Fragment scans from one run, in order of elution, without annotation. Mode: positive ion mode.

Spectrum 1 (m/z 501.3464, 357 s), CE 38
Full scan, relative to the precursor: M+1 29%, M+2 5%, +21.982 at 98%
(100.0736, 103),(101.0232, 32),(102.0896, 999),(111.0767, 23),(114.0633, 93),
(118.0842, 103),(119.0441, 36),(123.1139, 52),(124.0582, 27),(124.1102, 111),
(131.0825, 36),(138.1245, 28),(140.1036, 60),(142.1192, 58),(152.1381, 31),
(158.1187, 41),(184.1659, 59),(198.1459, 350),(200.1580, 77),(202.1024, 30),
(227.1403, 24),(245.0944, 24),(251.1210, 35),(349.1883, 24),(363.0442, 54),
(401.2535, 23),(457.3081, 29),(483.2557, 24)

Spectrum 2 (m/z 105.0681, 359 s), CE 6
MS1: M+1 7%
(103.0522, 94),(105.0681, 999)

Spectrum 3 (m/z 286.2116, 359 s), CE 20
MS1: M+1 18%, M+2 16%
(105.0673, 21),(123.1133, 41),(127.1098, 32),(159.0780, 115),(160.0826, 21),
(168.0984, 41),(173.0939, 157),(175.0137, 21),(175.1077, 86),(176.1121, 35),
(185.1291, 21),(204.1419, 49),(212.0897, 33),(216.1360, 140),(217.1354, 22),
(218.1504, 999),(219.1536, 113),(227.1356, 71),(253.0905, 68),(271.0789, 28),
(286.2118, 888)

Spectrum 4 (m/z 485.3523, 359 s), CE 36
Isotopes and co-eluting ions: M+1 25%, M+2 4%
(102.0894, 999),(123.1145, 195),(128.1034, 85),(162.0725, 32),(166.1553, 23),
(182.1165, 27),(184.1668, 202),(202.1027, 38),(302.1933, 23),(303.1934, 27),
(345.2342, 26),(385.2697, 23),(427.1099, 21),(485.3523, 62)

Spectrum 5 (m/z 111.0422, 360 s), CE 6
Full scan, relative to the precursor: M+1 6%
(111.0417, 999),(111.0786, 97)

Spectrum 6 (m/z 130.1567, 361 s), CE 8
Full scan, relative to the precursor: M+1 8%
(130.1569, 999)

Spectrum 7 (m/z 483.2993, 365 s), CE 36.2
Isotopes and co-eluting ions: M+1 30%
(102.0898, 999),(103.0928, 81),(104.0667, 52),(122.0942, 216),(123.1137, 213),
(128.1044, 46),(138.1258, 65),(139.0478, 28),(139.0704, 31),(143.0340, 38),
(165.0833, 24),(166.8604, 29),(182.1145, 358),(184.1699, 21),(194.1171, 32),
(202.1019, 28),(300.1409, 25),(353.1892, 24),(366.2173, 35),(369.2324, 23),
(383.2084, 39),(384.2113, 42),(393.1323, 27),(419.2652, 23),(449.1971, 23),
(483.2964, 71)

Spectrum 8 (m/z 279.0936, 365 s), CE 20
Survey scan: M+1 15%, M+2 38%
(102.0892, 32),(109.0637, 34),(109.0994, 34),(111.0401, 46),(119.0469, 130),
(123.0782, 31),(125.0592, 28),(134.9668, 27),(137.0341, 43),(145.0965, 23),
(149.1297, 24),(153.0284, 38),(154.0769, 23),(163.0930, 21),(165.0691, 22),
(173.0470, 33),(180.0157, 38),(183.0986, 24),(201.0425, 999),(202.0466, 64),
(238.0137, 25),(239.1756, 34),(261.1082, 25),(263.1689, 31)

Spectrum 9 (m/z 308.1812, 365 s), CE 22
(103.0356, 45),(105.0324, 31),(105.0613, 21),(107.0470, 47),(107.0838, 70),
(111.0418, 141),(112.0863, 20),(121.0991, 504),(131.0309, 41),(131.0844, 43),
(136.0492, 23),(139.1087, 40),(144.0996, 124),(147.0780, 221),(149.0932, 653),
(162.0940, 22),(163.0839, 21),(163.1074, 37),(165.0876, 119),(167.1037, 999),
(185.0916, 23),(249.1064, 72),(251.1231, 626),(258.1464, 20),(290.2067, 47),
(308.1827, 31)

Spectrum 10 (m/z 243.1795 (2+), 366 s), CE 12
(102.0898, 999),(103.0923, 66),(105.0298, 104),(115.0616, 70),(120.9934, 39),
(123.1142, 619),(127.0217, 172),(128.1018, 39),(142.9984, 138),(145.0467, 46),
(163.0361, 57),(173.1207, 155),(185.0604, 50),(191.1446, 39),(193.1363, 103),
(202.1054, 78),(203.1054, 46),(210.0703, 83),(214.0831, 39),(215.1033, 56),
(215.1490, 106),(227.1363, 54),(243.1793, 361),(245.1255, 267),(302.1911, 368),
(303.1929, 97),(345.2340, 109),(424.3000, 60)

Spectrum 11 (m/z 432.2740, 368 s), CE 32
(102.0897, 115),(104.0922, 23),(105.0677, 999),(106.0706, 124),(111.0422, 41),
(115.0358, 205),(116.0383, 30),(119.0471, 61),(119.0837, 21),(121.0628, 486),
(122.0660, 23),(123.1141, 265),(128.1026, 48),(129.0509, 49),(133.0841, 120),
(145.0997, 23),(147.0651, 55),(159.0628, 366),(160.0652, 39),(173.0936, 38),
(178.1050, 20),(216.1198, 444),(217.1211, 59),(242.1356, 33),(257.0895, 27),
(261.0698, 21)

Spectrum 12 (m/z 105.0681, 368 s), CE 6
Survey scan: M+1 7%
(103.0513, 48),(105.0681, 999)

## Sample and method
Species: Homo sapiens
MS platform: Agilent 6550 QTOF
Sample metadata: clinical group: unexplained infertility; method: RPLC positive mode; material: follicular fluid; fertility status: UI; sample source: Follicular fluid
Data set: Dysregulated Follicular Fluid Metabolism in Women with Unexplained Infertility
